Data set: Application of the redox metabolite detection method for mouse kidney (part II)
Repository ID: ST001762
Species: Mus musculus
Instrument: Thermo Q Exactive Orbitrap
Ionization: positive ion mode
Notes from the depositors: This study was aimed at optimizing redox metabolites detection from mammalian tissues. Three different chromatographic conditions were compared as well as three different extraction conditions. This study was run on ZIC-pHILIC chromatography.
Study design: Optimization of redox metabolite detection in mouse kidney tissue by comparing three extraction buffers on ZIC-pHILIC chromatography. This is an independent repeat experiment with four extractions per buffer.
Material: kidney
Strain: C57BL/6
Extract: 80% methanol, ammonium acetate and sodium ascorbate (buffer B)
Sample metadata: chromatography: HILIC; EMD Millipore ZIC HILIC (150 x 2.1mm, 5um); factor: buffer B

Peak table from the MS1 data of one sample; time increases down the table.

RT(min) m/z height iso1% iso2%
2.49 313.185 3.4e5 - -
2.49 428.243 2.5e5 - -
2.49 386.137 2.3e5 - -
2.49 815.576 2.2e5 - -
2.49 214.180 1.7e5 - -
2.49 153.091 1.2e5 - -
2.52 205.041 2.3e5 - -
2.52 332.243 2.1e5 - -
2.52 726.561 1.6e5 - -
2.52 745.558 1.4e5 - -
2.54 177.047 1.9e5 - -
2.54 214.071 1.6e5 - -
2.54 185.092 1.5e5 - -
2.54 197.054 1.3e5 - -
2.54 273.253 1.3e5 - -
2.54 196.061 1.0e5 - -
2.54 87.175 8.9e4 - -
2.57 226.099 3.5e5 - -
2.57 209.073 3.2e5 - -
2.57 427.741 2.1e5 - -
2.57 259.165 1.6e5 - -
2.57 274.201 1.6e5 - -
2.57 139.123 1.4e5 - -
2.57 182.129 1.3e5 - -
2.57 610.184 1.3e5 - -
2.57 844.524 1.2e5 - -
2.57 90.066 1.0e5 - -
2.59 221.199 2.2e5 - -
2.59 829.555 2.0e5 - -
2.59 244.091 1.1e5 - -
2.62 226.071 2.6e5 - -
2.62 273.072 1.4e5 - -
2.62 538.164 1.4e5 - -
2.62 835.665 1.0e5 - -
2.64 269.159 2.3e5 - -
2.64 211.180 2.3e5 - -
2.64 139.087 1.6e5 - -
2.64 254.075 1.3e5 - -
2.64 177.112 1.3e5 - -
2.64 209.154 1.3e5 - -
